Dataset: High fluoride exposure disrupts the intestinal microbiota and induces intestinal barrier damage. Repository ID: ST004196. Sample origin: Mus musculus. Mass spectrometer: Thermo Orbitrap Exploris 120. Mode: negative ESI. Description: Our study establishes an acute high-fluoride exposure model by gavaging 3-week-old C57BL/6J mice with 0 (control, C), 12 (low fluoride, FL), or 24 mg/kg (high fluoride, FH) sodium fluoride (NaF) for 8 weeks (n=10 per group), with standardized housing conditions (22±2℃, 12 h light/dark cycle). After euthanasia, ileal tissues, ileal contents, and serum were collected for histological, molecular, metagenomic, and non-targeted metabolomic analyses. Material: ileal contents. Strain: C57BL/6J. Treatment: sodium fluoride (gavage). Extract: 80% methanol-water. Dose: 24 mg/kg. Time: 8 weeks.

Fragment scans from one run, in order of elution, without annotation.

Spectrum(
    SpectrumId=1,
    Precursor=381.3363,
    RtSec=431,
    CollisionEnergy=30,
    peaks={335.331: 13, 381.336: 100}
)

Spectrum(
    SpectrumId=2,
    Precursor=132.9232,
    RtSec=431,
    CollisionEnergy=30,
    peaks={100.933: 22, 115.920: 100, 132.923: 43}
)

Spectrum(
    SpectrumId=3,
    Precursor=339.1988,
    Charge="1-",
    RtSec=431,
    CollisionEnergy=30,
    peaks={75.009: 1, 163.112: 1, 173.073: 1, 281.247: 1, 339.198: 100}
)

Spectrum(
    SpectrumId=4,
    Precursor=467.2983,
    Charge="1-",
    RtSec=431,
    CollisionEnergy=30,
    peaks={51.924: 41, 96.960: 100, 98.956: 63, 98.963: 9, 116.928: 10, 152.996: 9, 429.319: 34}
)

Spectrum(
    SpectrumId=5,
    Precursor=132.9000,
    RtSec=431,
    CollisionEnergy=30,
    peaks={100.933: 24, 115.920: 100, 132.900: 41}
)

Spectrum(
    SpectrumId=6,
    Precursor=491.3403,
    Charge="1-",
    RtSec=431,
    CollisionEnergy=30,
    peaks={434.264: 19, 435.261: 100}
)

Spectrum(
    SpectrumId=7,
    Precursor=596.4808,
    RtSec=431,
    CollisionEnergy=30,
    peaks={100.933: 100, 101.934: 6, 144.923: 81, 145.924: 6, 511.241: 14, 512.242: 4}
)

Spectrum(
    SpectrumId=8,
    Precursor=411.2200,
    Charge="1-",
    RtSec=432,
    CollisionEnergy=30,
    peaks={84.939: 6, 99.925: 2, 100.934: 9, 116.928: 31, 349.219: 5, 365.378: 2, 367.230: 12, 393.209: 2, 411.220: 100}
)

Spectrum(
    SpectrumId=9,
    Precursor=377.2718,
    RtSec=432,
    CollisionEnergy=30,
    peaks={57.540: 68, 76.347: 68, 119.599: 67, 127.558: 73, 241.219: 100, 292.388: 78}
)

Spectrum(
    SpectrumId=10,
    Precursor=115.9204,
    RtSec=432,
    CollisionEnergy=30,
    peaks={99.926: 3, 115.920: 100}
)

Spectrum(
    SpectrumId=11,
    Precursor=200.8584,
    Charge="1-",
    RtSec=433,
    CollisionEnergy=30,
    peaks={99.926: 27, 200.858: 100}
)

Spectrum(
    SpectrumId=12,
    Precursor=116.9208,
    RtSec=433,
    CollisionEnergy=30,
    peaks={99.926: 100}
)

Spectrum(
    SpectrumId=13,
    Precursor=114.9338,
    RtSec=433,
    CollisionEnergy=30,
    peaks={41.999: 1, 97.931: 2, 99.926: 12, 114.934: 100}
)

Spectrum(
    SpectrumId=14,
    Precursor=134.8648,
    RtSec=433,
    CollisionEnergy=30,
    peaks={134.867: 3, 134.894: 100, 134.921: 1}
)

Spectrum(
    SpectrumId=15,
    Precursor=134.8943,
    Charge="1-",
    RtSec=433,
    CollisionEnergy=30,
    peaks={134.867: 3, 134.894: 100, 134.922: 1}
)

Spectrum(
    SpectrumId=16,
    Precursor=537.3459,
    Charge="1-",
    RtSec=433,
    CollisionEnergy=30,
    peaks={100.934: 11, 116.929: 5, 127.925: 9, 144.923: 6, 162.840: 5, 280.263: 8, 383.775: 5, 433.262: 100, 434.262: 8, 469.310: 6}
)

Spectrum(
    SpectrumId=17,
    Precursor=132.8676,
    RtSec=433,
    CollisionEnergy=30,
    peaks={100.933: 23, 115.920: 100, 132.868: 20}
)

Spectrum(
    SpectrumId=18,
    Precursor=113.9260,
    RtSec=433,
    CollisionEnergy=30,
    peaks={44.998: 4, 46.001: 2, 81.025: 1, 97.931: 3, 113.926: 100}
)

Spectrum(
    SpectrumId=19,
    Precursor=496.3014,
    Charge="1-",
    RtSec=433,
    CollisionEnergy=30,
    peaks={116.929: 5, 164.071: 26, 280.264: 4, 411.219: 5, 428.316: 100, 429.318: 4}
)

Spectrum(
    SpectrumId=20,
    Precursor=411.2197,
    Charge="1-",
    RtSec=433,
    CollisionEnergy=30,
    peaks={84.938: 21, 99.926: 7, 100.933: 23, 101.934: 11, 116.928: 100, 117.928: 45, 350.222: 16, 368.233: 45, 394.212: 11, 411.219: 28}
)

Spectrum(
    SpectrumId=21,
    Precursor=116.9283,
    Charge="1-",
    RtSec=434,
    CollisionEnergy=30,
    peaks={99.926: 2, 116.928: 100}
)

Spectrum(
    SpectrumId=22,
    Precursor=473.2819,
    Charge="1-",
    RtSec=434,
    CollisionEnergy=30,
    peaks={52.588: 4, 285.758: 1, 429.329: 1, 473.282: 100}
)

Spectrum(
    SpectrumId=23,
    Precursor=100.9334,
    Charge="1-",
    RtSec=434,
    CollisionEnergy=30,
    peaks={99.926: 1, 100.933: 100}
)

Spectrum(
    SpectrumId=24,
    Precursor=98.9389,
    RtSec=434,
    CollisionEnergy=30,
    peaks={97.931: 1, 98.908: 1, 98.939: 100}
)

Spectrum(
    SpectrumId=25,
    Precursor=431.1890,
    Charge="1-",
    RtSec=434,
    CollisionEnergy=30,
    peaks={84.939: 15, 99.926: 96, 100.933: 48, 116.928: 74, 164.071: 6, 263.037: 6, 281.048: 9, 395.166: 24, 413.178: 21, 431.189: 100}
)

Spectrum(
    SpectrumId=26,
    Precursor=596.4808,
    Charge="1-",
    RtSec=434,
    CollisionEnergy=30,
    peaks={100.933: 67, 116.928: 24, 144.924: 27, 152.996: 100, 166.013: 40, 167.021: 27, 283.263: 30, 311.032: 32, 437.265: 34, 552.495: 81}
)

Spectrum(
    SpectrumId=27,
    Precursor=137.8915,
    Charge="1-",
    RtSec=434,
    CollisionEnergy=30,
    peaks={101.898: 1, 137.891: 100}
)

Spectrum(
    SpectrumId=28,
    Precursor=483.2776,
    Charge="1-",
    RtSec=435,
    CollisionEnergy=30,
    peaks={100.933: 100, 255.233: 13, 483.277: 8}
)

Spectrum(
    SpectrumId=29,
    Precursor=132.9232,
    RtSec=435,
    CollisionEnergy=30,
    peaks={100.933: 23, 115.920: 100, 132.923: 43}
)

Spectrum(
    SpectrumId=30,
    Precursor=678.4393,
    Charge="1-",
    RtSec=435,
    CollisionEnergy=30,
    peaks={116.928: 100}
)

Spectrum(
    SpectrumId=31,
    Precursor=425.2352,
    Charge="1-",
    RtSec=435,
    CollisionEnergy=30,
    peaks={84.939: 5, 87.045: 10, 100.933: 6, 116.928: 32, 337.310: 13, 355.321: 17, 363.236: 3, 381.243: 9, 407.224: 3, 425.235: 100}
)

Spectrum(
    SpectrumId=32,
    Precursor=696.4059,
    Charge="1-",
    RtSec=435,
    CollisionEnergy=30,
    peaks={116.928: 100, 134.894: 37, 279.233: 8}
)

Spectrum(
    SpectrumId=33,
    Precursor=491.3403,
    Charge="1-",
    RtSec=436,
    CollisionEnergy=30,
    peaks={433.261: 100, 434.264: 5}
)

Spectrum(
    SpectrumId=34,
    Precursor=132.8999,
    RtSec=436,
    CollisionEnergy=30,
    peaks={100.933: 24, 115.920: 100, 132.900: 31}
)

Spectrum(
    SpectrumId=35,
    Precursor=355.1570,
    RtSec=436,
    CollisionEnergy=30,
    peaks={84.939: 9, 99.926: 3, 100.933: 12, 116.928: 45, 293.157: 6, 309.316: 4, 311.168: 19, 337.146: 3, 355.157: 100}
)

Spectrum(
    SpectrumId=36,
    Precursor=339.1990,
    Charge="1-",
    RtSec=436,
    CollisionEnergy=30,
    peaks={91.903: 1, 100.934: 1, 101.049: 1, 134.894: 1, 146.937: 1, 280.030: 1, 339.198: 100}
)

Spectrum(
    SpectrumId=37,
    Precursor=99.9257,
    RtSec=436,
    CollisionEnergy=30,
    peaks={83.931: 2, 99.926: 100}
)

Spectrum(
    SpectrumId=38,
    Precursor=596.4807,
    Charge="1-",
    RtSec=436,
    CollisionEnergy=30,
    peaks={69.893: 7, 152.995: 29, 241.013: 18, 283.264: 39, 296.260: 14, 315.048: 13, 394.330: 32, 419.253: 9, 535.286: 7, 552.498: 100}
)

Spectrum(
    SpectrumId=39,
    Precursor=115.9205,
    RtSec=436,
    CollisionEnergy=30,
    peaks={99.926: 3, 115.920: 100}
)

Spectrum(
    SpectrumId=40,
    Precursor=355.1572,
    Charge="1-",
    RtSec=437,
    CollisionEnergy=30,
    peaks={84.939: 22, 85.939: 12, 100.933: 27, 101.933: 13, 116.928: 100, 117.928: 55, 294.159: 20, 312.170: 56, 338.150: 10, 355.157: 25}
)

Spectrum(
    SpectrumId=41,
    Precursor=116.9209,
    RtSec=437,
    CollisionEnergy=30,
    peaks={99.926: 100}
)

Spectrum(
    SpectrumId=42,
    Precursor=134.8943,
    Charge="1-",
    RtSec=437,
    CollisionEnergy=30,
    peaks={117.918: 1, 134.894: 100}
)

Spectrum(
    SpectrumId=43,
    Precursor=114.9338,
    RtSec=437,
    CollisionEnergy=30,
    peaks={71.014: 1, 97.931: 2, 99.926: 11, 114.934: 100}
)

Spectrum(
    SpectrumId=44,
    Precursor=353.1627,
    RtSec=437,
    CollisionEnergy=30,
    peaks={82.944: 8, 97.931: 3, 98.939: 10, 114.934: 45, 217.979: 3, 291.163: 5, 309.173: 21, 335.153: 3, 353.163: 100}
)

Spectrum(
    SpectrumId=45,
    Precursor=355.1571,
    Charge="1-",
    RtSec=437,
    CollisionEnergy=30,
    peaks={84.939: 21, 86.937: 21, 100.934: 23, 102.931: 24, 116.928: 92, 117.928: 91, 118.926: 89, 295.159: 32, 313.170: 100, 339.148: 21}
)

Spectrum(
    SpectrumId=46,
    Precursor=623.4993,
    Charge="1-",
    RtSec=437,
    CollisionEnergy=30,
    peaks={255.232: 9, 267.232: 43, 278.248: 9, 279.233: 30, 322.275: 58, 334.275: 60, 339.327: 20, 542.494: 19, 560.504: 8, 578.515: 100}
)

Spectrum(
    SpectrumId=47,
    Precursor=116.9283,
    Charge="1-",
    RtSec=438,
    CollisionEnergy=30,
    peaks={99.926: 2, 116.928: 100}
)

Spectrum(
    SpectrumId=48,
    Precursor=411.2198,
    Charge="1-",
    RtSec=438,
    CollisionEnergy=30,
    peaks={84.939: 6, 99.926: 2, 100.933: 7, 116.928: 28, 349.219: 5, 367.230: 11, 393.210: 2, 411.219: 100}
)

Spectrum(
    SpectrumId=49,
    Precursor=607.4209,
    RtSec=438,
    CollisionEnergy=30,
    peaks={237.222: 24, 263.238: 23, 304.264: 100, 305.267: 38, 320.259: 16, 530.493: 23, 531.497: 21, 560.503: 91, 561.507: 99, 607.420: 39}
)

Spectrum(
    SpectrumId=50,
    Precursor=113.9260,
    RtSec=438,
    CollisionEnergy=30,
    peaks={44.998: 2, 46.002: 1, 97.931: 4, 113.926: 100}
)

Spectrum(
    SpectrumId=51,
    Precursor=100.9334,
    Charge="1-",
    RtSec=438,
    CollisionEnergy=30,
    peaks={99.925: 1, 100.933: 100}
)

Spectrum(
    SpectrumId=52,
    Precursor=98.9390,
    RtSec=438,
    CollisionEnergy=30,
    peaks={97.931: 1, 98.939: 100}
)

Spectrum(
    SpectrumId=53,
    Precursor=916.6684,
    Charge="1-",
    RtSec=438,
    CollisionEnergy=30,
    peaks={116.928: 12, 311.169: 4, 355.157: 100, 355.319: 10, 356.159: 6}
)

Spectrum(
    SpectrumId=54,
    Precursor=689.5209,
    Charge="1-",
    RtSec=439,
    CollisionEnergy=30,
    peaks={116.928: 7, 128.010: 100, 255.232: 5}
)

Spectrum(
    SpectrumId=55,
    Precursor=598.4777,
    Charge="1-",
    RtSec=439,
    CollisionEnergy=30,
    peaks={152.996: 76, 241.012: 56, 283.263: 100, 284.266: 7, 296.257: 8, 315.049: 52, 419.255: 16, 552.499: 24, 553.501: 39, 554.515: 7}
)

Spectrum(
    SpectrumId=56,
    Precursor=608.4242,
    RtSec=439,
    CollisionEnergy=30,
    peaks={237.222: 15, 263.237: 15, 264.241: 14, 304.264: 47, 305.267: 58, 529.482: 16, 531.496: 22, 561.507: 100, 562.511: 61, 608.421: 24}
)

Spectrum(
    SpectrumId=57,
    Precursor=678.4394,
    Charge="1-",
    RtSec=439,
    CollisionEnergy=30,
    peaks={116.928: 100}
)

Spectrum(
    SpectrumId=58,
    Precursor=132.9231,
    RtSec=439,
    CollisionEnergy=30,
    peaks={100.933: 23, 115.920: 100, 132.923: 42}
)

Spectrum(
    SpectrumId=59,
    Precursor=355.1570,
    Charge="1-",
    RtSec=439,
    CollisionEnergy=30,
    peaks={84.939: 24, 100.933: 24, 101.934: 20, 102.931: 23, 116.928: 91, 117.928: 92, 118.926: 93, 295.159: 33, 312.170: 20, 313.170: 100}
)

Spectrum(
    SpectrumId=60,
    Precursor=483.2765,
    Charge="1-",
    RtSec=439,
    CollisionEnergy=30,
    peaks={100.933: 100, 152.996: 4, 255.232: 42, 483.274: 13}
)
